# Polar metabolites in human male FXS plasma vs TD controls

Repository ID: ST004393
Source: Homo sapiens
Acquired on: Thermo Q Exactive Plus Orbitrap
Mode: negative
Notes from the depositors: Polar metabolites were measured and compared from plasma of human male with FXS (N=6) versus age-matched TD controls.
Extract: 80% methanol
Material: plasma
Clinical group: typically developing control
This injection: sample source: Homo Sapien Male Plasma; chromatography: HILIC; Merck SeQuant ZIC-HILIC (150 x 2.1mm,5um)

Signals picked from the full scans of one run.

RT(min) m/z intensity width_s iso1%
7.47 205.072 1.3e5 6 -
7.47 267.035 1.3e5 11 -
7.47 203.057 1.3e5 7 -
7.47 204.089 1.0e5 7 -
7.47 162.077 1.0e5 7 -
7.47 333.916 1.0e5 10 -
7.47 162.030 9.6e4 7 -
7.47 315.905 8.5e4 10 -
7.47 217.083 7.7e4 14 -
7.49 120.056 7.3e5 9 -
7.49 336.899 6.1e5 11 27
7.49 159.067 5.7e5 10 -
7.49 147.067 5.3e5 9 -
7.49 146.866 5.1e5 14 -
7.49 186.078 4.7e5 10 -
7.49 198.954 4.6e5 11 -
7.49 144.056 3.9e5 7 -
7.49 189.077 3.8e5 10 -
7.49 172.062 3.7e5 10 -
7.49 160.051 3.5e5 7 -
7.49 198.078 3.4e5 9 -
7.49 146.035 3.2e5 9 -
7.49 119.024 3.0e5 9 -
7.49 311.912 3.0e5 11 -
7.49 216.089 3.0e5 10 -
7.49 134.882 2.6e5 11 -
7.49 213.089 2.5e5 7 -
7.49 214.073 2.5e5 7 -
7.49 200.093 2.4e5 7 -
7.49 166.834 2.3e5 13 -
7.49 225.089 2.3e5 10 -
7.49 89.013 2.2e5 6 -
7.49 161.082 2.2e5 7 -
7.49 116.024 2.2e5 7 -
7.49 228.089 2.1e5 10 -
7.49 210.078 2.1e5 7 -
7.49 158.046 2.1e5 7 -
7.49 156.056 2.0e5 7 -
7.49 275.935 2.0e5 10 -
7.49 207.068 2.0e5 9 -
7.49 212.094 1.9e5 7 -
7.49 277.931 1.8e5 9 8
7.49 174.066 1.8e5 7 -
7.49 78.958 1.7e5 9 -
7.49 191.093 1.6e5 7 -
7.49 169.051 1.5e5 7 -
7.49 379.083 1.5e5 13 -
7.49 289.070 1.5e5 10 -
7.49 203.093 1.5e5 13 -
7.49 142.040 1.4e5 6 -
7.49 211.073 1.4e5 7 -
7.49 244.084 1.3e5 7 -
7.49 199.062 1.3e5 7 -
7.49 119.060 1.3e5 6 -
7.49 242.104 1.3e5 16 -
7.49 158.035 1.2e5 6 -
7.49 257.036 1.2e5 15 -
7.49 135.067 1.2e5 6 -
7.49 155.035 1.2e5 7 -
7.49 510.876 1.1e5 9 28
7.49 165.077 1.1e5 7 -
7.49 200.057 1.1e5 6 -
7.49 441.000 1.1e5 10 -
7.49 185.046 1.0e5 6 -
7.49 288.916 9.7e4 9 -
7.49 293.891 9.5e4 10 -
7.49 234.929 9.4e4 10 -
7.49 271.095 9.4e4 4 -
7.49 149.035 9.2e4 9 -
7.49 213.078 9.0e4 7 -
7.49 296.127 8.9e4 4 -
7.49 223.028 8.6e4 11 -
7.49 222.078 8.5e4 4 -
7.49 294.111 8.3e4 6 -
7.49 371.137 7.4e4 13 -
7.49 270.798 7.3e4 11 -
7.49 249.089 7.1e4 4 -
7.49 266.116 6.9e4 4 -
7.49 239.068 6.6e4 6 -
7.49 260.115 6.4e4 4 -
7.50 292.892 4.4e5 7 -
7.50 268.902 2.9e5 10 -
7.50 329.923 2.9e5 11 -
7.50 362.027 1.4e5 13 -
7.50 278.929 8.2e4 11 -
7.50 442.867 7.8e4 9 -
7.50 371.009 7.8e4 10 -
7.50 430.836 6.4e4 7 -
7.51 246.057 5.9e5 14 7
7.51 163.839 5.6e5 14 -
7.51 310.902 5.3e5 9 29
7.51 144.869 5.3e5 13 -
7.51 234.921 5.2e5 10 -
7.51 257.925 3.4e5 10 -
7.51 289.909 2.9e5 10 -
7.51 346.891 2.6e5 9 19
7.51 148.863 2.5e5 13 -
7.51 197.022 2.0e5 14 -
7.51 260.918 1.5e5 9 -
7.51 290.906 1.4e5 10 -
7.51 270.899 1.4e5 11 -
7.51 396.865 1.3e5 10 29
7.51 171.077 1.3e5 16 -
7.51 152.883 1.2e5 11 -
7.51 161.841 1.2e5 13 -
7.51 197.957 1.1e5 9 -
7.51 156.042 1.0e5 9 -
7.51 364.023 7.2e4 13 -
7.51 264.781 7.0e4 11 -
7.51 388.892 6.6e4 7 23
7.51 249.024 6.4e4 11 -
7.51 334.913 6.4e4 10 -
7.52 364.889 5.5e5 9 23
7.52 370.869 2.4e5 7 29
7.54 233.924 6.8e5 10 -
7.54 215.067 6.4e5 9 -
7.54 233.078 6.3e5 7 9
7.54 287.912 5.9e5 10 -
7.54 302.066 5.9e5 17 15
7.54 165.836 4.8e5 14 -
7.54 211.931 4.8e5 14 16
7.54 245.043 4.2e5 14 -
7.54 191.019 2.6e5 17 -
7.54 145.061 2.4e5 13 -
7.54 259.921 2.2e5 10 -
7.54 186.088 1.7e5 9 -
7.54 174.954 1.4e5 13 -
7.54 210.938 1.3e5 16 -
7.54 150.886 1.3e5 16 -
7.54 252.942 9.5e4 9 -
7.54 346.879 9.2e4 10 20
7.54 163.024 9.0e4 6 -
7.54 108.901 8.4e4 6 -
7.54 268.801 8.1e4 17 -
7.54 262.784 8.0e4 13 -
7.54 121.032 7.1e4 6 -
7.54 224.040 6.9e4 7 -
7.54 377.086 4.1e5 13 14
7.54 361.091 1.9e5 10 18
7.54 381.050 1.5e5 9 13
7.54 286.049 1.4e5 4 -
7.54 287.042 1.1e5 11 -
7.56 363.023 5.0e5 11 -
7.56 146.045 1.5e5 10 -
7.56 196.063 1.3e5 11 -
7.56 282.034 1.1e5 11 -
7.56 150.041 9.8e4 20 -
7.56 236.077 8.1e4 10 -
7.57 290.088 5.7e5 7 15
7.59 129.018 6.9e5 14 -
7.59 132.867 6.8e5 24 -
7.59 250.093 6.6e5 7 11
7.59 130.050 4.3e5 13 -
7.59 134.864 3.9e5 23 -
7.59 129.031 3.8e5 27 -
7.59 116.034 2.5e5 58 -
7.59 136.891 2.5e5 24 -
7.59 280.104 2.1e5 10 9
7.59 326.065 1.7e5 7 -
7.59 258.982 1.7e5 4 -
7.59 260.980 1.1e5 9 -
7.59 180.066 1.0e5 20 -
7.59 266.089 8.1e4 4 -
7.59 275.054 7.7e4 17 -
7.59 97.180 7.0e4 17 -
7.59 328.062 6.6e4 9 -
7.59 319.007 2.9e5 8 21
7.59 369.121 2.1e5 7 11
7.59 255.060 9.1e4 9 -
7.61 164.835 2.7e5 24 -
7.61 215.042 2.4e5 17 -
7.61 146.071 2.4e5 33 -
7.61 169.833 2.2e5 23 -
7.61 200.093 2.0e5 6 -
7.61 215.021 1.7e5 7 -
7.61 138.019 1.7e5 13 -
7.61 167.836 1.6e5 9 -
7.61 164.082 1.5e5 6 -
7.61 201.801 1.3e5 9 -
7.61 138.030 1.3e5 7 -
7.61 232.083 1.3e5 7 -
7.61 168.843 1.2e5 6 -
7.61 200.057 1.1e5 6 -
7.61 187.097 1.1e5 20 -
7.61 231.088 9.5e4 4 -
7.61 230.068 9.1e4 25 -
7.61 140.034 9.0e4 13 -
7.61 215.056 8.7e4 14 -
7.61 178.826 8.6e4 9 -
7.61 318.010 8.3e4 9 -
7.61 167.057 7.7e4 16 -
7.61 242.068 7.1e4 7 -
7.61 220.776 7.0e4 6 -
7.63 134.035 7.2e5 7 -
7.63 136.051 6.7e5 7 -
7.63 90.008 6.5e5 7 -
7.63 92.024 6.5e5 7 -
7.63 120.056 6.4e5 6 -
7.63 71.012 6.3e5 7 -
7.63 159.067 5.6e5 6 -
